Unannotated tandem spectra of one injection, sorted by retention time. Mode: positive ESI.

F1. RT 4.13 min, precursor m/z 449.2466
333.221 | 999
447.276 | 711
201.123 | 639
333.723 | 364
229.119 | 182
169.133 | 174
197.128 | 155
334.222 | 135
241.154 | 131
244.166 | 123
443.908 | 112
437.905 | 105
371.174 | 101
174.112 | 92
226.155 | 91
133.060 | 80
202.127 | 76
227.139 | 70
275.098 | 70
365.229 | 68
213.160 | 66
369.188 | 62

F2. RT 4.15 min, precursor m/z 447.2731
333.221 | 999
201.123 | 858
333.723 | 435
447.277 | 365
244.165 | 253
169.133 | 246
226.155 | 196
197.128 | 185
229.118 | 152
129.102 | 133
200.103 | 125
371.176 | 120
133.060 | 116
365.229 | 105
241.155 | 100
202.126 | 74
401.218 | 63
334.225 | 60
156.101 | 59
369.186 | 57
120.079 | 56
271.107 | 56

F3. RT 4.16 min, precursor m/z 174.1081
128.062 | 999
132.101 | 684
129.069 | 580
115.053 | 444
133.064 | 239
128.108 | 166
101.002 | 101
155.058 | 86
130.073 | 80
116.007 | 73
156.064 | 61
133.104 | 58
127.055 | 56
116.061 | 54
145.074 | 53
103.056 | 44
134.068 | 44
105.093 | 42
117.068 | 42
118.065 | 40
108.078 | 39
148.074 | 39

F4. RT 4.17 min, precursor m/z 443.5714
333.221 | 999
441.186 | 713
357.180 | 562
201.124 | 518
405.202 | 409
333.723 | 320
441.227 | 248
353.210 | 209
423.212 | 196
406.207 | 194
387.198 | 174
197.129 | 165
264.179 | 160
120.079 | 159
129.101 | 158
156.100 | 157
202.124 | 129
174.113 | 126
358.187 | 125
229.118 | 119
441.265 | 114
169.133 | 112

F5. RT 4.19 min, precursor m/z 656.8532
647.847 | 999
648.344 | 970
648.844 | 447
656.857 | 337
626.348 | 176
241.154 | 166
649.345 | 158
625.852 | 153
626.847 | 95
312.191 | 89
133.060 | 84
227.139 | 77
298.177 | 73
639.334 | 60
582.318 | 56
639.831 | 50
213.159 | 50
581.820 | 49
649.844 | 47
532.288 | 32
101.070 | 32
627.351 | 30

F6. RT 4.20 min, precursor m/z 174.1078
132.101 | 999
128.061 | 779
129.067 | 385
115.054 | 304
133.104 | 269
128.106 | 173
103.053 | 120
145.075 | 120
101.001 | 118
117.069 | 110
120.079 | 82
158.096 | 80
95.058 | 77
133.893 | 77
155.061 | 77
116.006 | 73
134.977 | 71
98.006 | 69
105.069 | 69
117.056 | 67
123.055 | 67
105.044 | 65

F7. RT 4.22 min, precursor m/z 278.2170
114.090 | 999
220.088 | 949
230.197 | 534
142.086 | 526
120.080 | 387
192.093 | 311
213.162 | 309
185.165 | 294
205.101 | 143
235.112 | 138
221.092 | 136
203.085 | 128
131.128 | 95
100.075 | 76
191.085 | 74
231.201 | 69
188.176 | 68
193.098 | 60
115.092 | 53
204.093 | 50
131.049 | 47
231.082 | 44

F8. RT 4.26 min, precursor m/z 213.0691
165.024 | 999
210.022 | 848
98.058 | 499
147.013 | 462
120.003 | 351
164.017 | 329
103.053 | 311
114.090 | 298
154.071 | 266
164.069 | 244
138.127 | 218
130.065 | 155
118.065 | 151
183.150 | 148
131.048 | 145
146.008 | 136
211.146 | 135
136.021 | 133
167.058 | 126
100.039 | 125
120.079 | 118
157.055 | 115

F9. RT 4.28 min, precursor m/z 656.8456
648.339 | 999
648.839 | 589
656.852 | 444
649.342 | 235
626.344 | 213
241.155 | 202
626.846 | 136
312.192 | 95
647.847 | 94
133.060 | 82
627.347 | 65
649.843 | 63
227.139 | 59
639.827 | 50
213.159 | 44
582.814 | 44
528.266 | 43
200.103 | 43
582.308 | 37
640.330 | 36
617.831 | 31
298.177 | 29

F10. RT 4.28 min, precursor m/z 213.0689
210.022 | 999
165.024 | 960
164.016 | 421
120.002 | 292
147.013 | 261
98.059 | 251
136.021 | 229
164.071 | 221
114.092 | 216
154.072 | 212
120.078 | 202
138.126 | 187
211.143 | 175
131.048 | 165
109.009 | 148
166.028 | 133
120.043 | 127
103.053 | 120
146.005 | 110
124.990 | 109
121.008 | 102
118.064 | 85

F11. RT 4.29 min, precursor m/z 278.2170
220.088 | 999
114.090 | 418
192.093 | 386
205.101 | 186
142.086 | 182
221.092 | 158
235.112 | 152
203.086 | 132
230.198 | 115
134.026 | 87
185.165 | 60
191.085 | 55
213.164 | 54
193.097 | 47
204.093 | 44
231.081 | 44
202.079 | 43
120.080 | 39
142.122 | 33
236.115 | 32
263.107 | 32
197.129 | 31

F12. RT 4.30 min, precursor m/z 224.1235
107.048 | 999
120.080 | 329
148.075 | 157
132.052 | 105
103.053 | 85
106.064 | 85
121.064 | 58
131.048 | 54
108.051 | 54
104.056 | 49
105.069 | 48
134.096 | 46
119.071 | 43
162.090 | 37
136.075 | 36
224.127 | 32
191.087 | 32
95.049 | 31
177.139 | 31
121.085 | 27
118.065 | 26
150.091 | 25

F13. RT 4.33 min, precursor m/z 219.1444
131.048 | 999
103.053 | 938
107.048 | 185
120.080 | 110
191.086 | 108
132.051 | 107
104.056 | 99
192.090 | 46
202.122 | 43
106.064 | 42
134.956 | 40
148.075 | 40
190.075 | 25
119.072 | 21

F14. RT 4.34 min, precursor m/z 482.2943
120.079 | 999
160.076 | 980
186.054 | 669
158.060 | 628
475.196 | 621
166.087 | 450
475.698 | 431
175.087 | 315
211.123 | 257
253.119 | 205
398.183 | 186
161.078 | 172
173.092 | 163
183.150 | 161
211.143 | 150
203.082 | 139
387.243 | 135
467.186 | 132
466.685 | 123
255.074 | 121
240.150 | 120
121.083 | 116

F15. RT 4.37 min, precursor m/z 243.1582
130.065 | 999
188.070 | 764
112.086 | 660
159.091 | 468
170.060 | 440
120.080 | 387
146.059 | 339
105.069 | 291
126.102 | 274
188.151 | 245
162.973 | 232
115.086 | 214
228.822 | 207
166.994 | 206
225.171 | 203
132.080 | 188
183.150 | 187
142.063 | 184
154.072 | 182
115.052 | 155
233.157 | 149
211.154 | 145

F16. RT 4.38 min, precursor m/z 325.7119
129.101 | 999
226.155 | 980
269.174 | 621
169.133 | 496
104.051 | 400
116.070 | 292
150.058 | 266
146.063 | 199
197.128 | 173
249.132 | 163
227.157 | 117
244.166 | 116
98.059 | 98
133.032 | 88
130.104 | 68
170.137 | 51
120.080 | 47
211.144 | 45
270.142 | 45
325.715 | 44
183.150 | 38
270.176 | 38

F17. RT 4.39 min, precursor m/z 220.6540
107.048 | 999
148.075 | 890
191.085 | 648
192.093 | 522
131.050 | 450
103.053 | 338
120.080 | 307
134.956 | 299
109.076 | 183
108.067 | 180
177.138 | 161
126.102 | 144
134.098 | 129
202.122 | 120
135.091 | 116
105.032 | 109
190.080 | 106
120.043 | 103
203.082 | 94
105.069 | 91
119.045 | 91
151.038 | 88

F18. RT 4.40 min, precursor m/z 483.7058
475.197 | 999
372.238 | 724
475.696 | 458
372.739 | 328
120.079 | 180
158.059 | 137
183.149 | 137
396.193 | 134
476.200 | 115
444.213 | 114
373.240 | 113
325.714 | 110
129.102 | 105
173.092 | 102
186.055 | 99
466.685 | 93
160.075 | 92
136.075 | 83
261.125 | 82
279.198 | 81
476.700 | 81
211.144 | 80

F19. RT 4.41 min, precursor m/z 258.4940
175.087 | 999
243.163 | 912
158.060 | 392
146.059 | 385
126.102 | 340
115.085 | 329
221.160 | 315
112.086 | 264
221.092 | 252
204.066 | 221
130.064 | 218
188.150 | 213
256.213 | 204
186.054 | 185
240.103 | 162
243.831 | 126
176.089 | 126
132.044 | 124
154.097 | 99
148.075 | 87
253.165 | 80
130.097 | 79

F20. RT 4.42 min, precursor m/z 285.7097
100.111 | 999
114.091 | 228
142.086 | 140
221.091 | 134
230.197 | 130
211.145 | 84
149.071 | 79
213.162 | 75
101.115 | 70
227.118 | 68
193.095 | 65
220.088 | 46
271.108 | 41
131.128 | 38
223.123 | 37
188.071 | 36
269.130 | 36
185.165 | 34
130.065 | 33
284.148 | 29
199.179 | 29
195.077 | 29

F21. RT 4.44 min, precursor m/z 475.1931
372.237 | 999
471.282 | 457
372.739 | 383
472.285 | 329
358.197 | 288
459.275 | 270
211.144 | 256
359.198 | 202
166.054 | 150
183.150 | 136
373.240 | 134
212.150 | 127
473.278 | 121
444.210 | 119
312.056 | 116
197.128 | 110
375.171 | 105
128.070 | 92
146.061 | 91
200.142 | 90
150.058 | 88
279.199 | 86

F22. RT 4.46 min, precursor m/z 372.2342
372.238 | 999
279.198 | 326
279.699 | 91
188.071 | 73
159.092 | 53
126.102 | 33
205.097 | 30
223.157 | 26
112.086 | 25
342.714 | 21
256.195 | 19
363.724 | 18
230.164 | 17
225.170 | 17
280.200 | 15
115.086 | 15
242.197 | 14
140.080 | 14
270.192 | 14
355.211 | 13
189.074 | 11
146.059 | 11

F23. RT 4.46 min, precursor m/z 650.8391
642.329 | 999
642.831 | 653
650.842 | 293
643.331 | 249
227.139 | 197
620.335 | 190
620.839 | 115
298.176 | 114
643.832 | 94
621.337 | 49
133.060 | 47
633.819 | 42
576.303 | 42
199.144 | 41
634.318 | 41
576.800 | 32
644.332 | 30
101.069 | 27
228.143 | 26
621.838 | 26
426.234 | 25
299.180 | 24

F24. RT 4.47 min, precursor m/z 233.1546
120.080 | 999
220.144 | 884
112.085 | 774
132.101 | 664
173.040 | 489
126.102 | 479
159.092 | 413
231.170 | 410
177.139 | 293
181.099 | 266
130.063 | 230
162.054 | 227
214.137 | 222
132.079 | 217
98.058 | 200
162.125 | 200
220.087 | 200
114.101 | 198
103.052 | 188
129.100 | 183
231.081 | 176
188.130 | 169

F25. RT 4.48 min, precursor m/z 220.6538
191.086 | 999
192.095 | 925
134.955 | 729
134.045 | 262
104.052 | 218
120.080 | 210
126.091 | 199
177.142 | 197
130.084 | 194
129.070 | 191
219.079 | 183
118.925 | 175
105.067 | 169
183.090 | 164
135.091 | 161
217.107 | 158
133.032 | 153
131.047 | 150
98.022 | 147
115.053 | 147
165.054 | 147
107.049 | 145

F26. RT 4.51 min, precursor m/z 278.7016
220.088 | 999
192.093 | 321
205.101 | 137
221.093 | 134
131.048 | 128
203.086 | 107
235.112 | 107
193.096 | 70
204.093 | 57
191.086 | 56
202.079 | 40
219.079 | 37
206.104 | 34
231.079 | 31
263.106 | 31
142.041 | 23
188.070 | 22
115.052 | 22
130.063 | 22

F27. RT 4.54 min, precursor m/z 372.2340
372.237 | 999
279.198 | 308
279.699 | 90
188.070 | 69
159.092 | 61
173.042 | 31
126.102 | 29
223.157 | 27
205.096 | 25
363.724 | 24
270.192 | 23
112.086 | 23
225.170 | 22
131.048 | 18
342.713 | 18
242.197 | 17
115.085 | 15
280.200 | 14
343.215 | 13
130.065 | 12
366.664 | 11
287.220 | 11

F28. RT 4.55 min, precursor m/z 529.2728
159.092 | 999
169.097 | 791
141.102 | 627
355.176 | 510
284.139 | 380
529.276 | 363
256.145 | 225
258.160 | 215
454.245 | 192
125.070 | 158
286.155 | 145
356.180 | 126
426.249 | 122
458.241 | 118
160.095 | 105
211.144 | 103
413.239 | 102
361.187 | 93
344.161 | 90
170.100 | 85
383.208 | 80
170.060 | 76

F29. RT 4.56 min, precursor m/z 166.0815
103.053 | 999
120.080 | 918
105.069 | 195
104.057 | 108
121.083 | 83
105.043 | 56
119.072 | 49
107.048 | 45
95.048 | 35
108.019 | 26

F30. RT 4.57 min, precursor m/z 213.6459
211.143 | 999
120.079 | 915
121.083 | 466
154.074 | 245
122.087 | 220
98.059 | 206
138.126 | 195
183.150 | 189
197.127 | 172
103.054 | 160
114.089 | 141
179.118 | 85
211.170 | 80
166.122 | 78
95.085 | 76
110.058 | 76
150.054 | 71
130.065 | 63
198.133 | 61
141.070 | 60
134.979 | 59
155.154 | 59

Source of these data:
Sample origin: Photorhabdus or Xenorhabdus
Instrument: impact
Preparation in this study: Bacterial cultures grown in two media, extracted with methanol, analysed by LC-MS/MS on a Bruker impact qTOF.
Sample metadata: method: Bruker impact qTOF LC-MS/MS; material: bacterial culture extract; extract: methanol
Project: PhotoXeno Thai screen
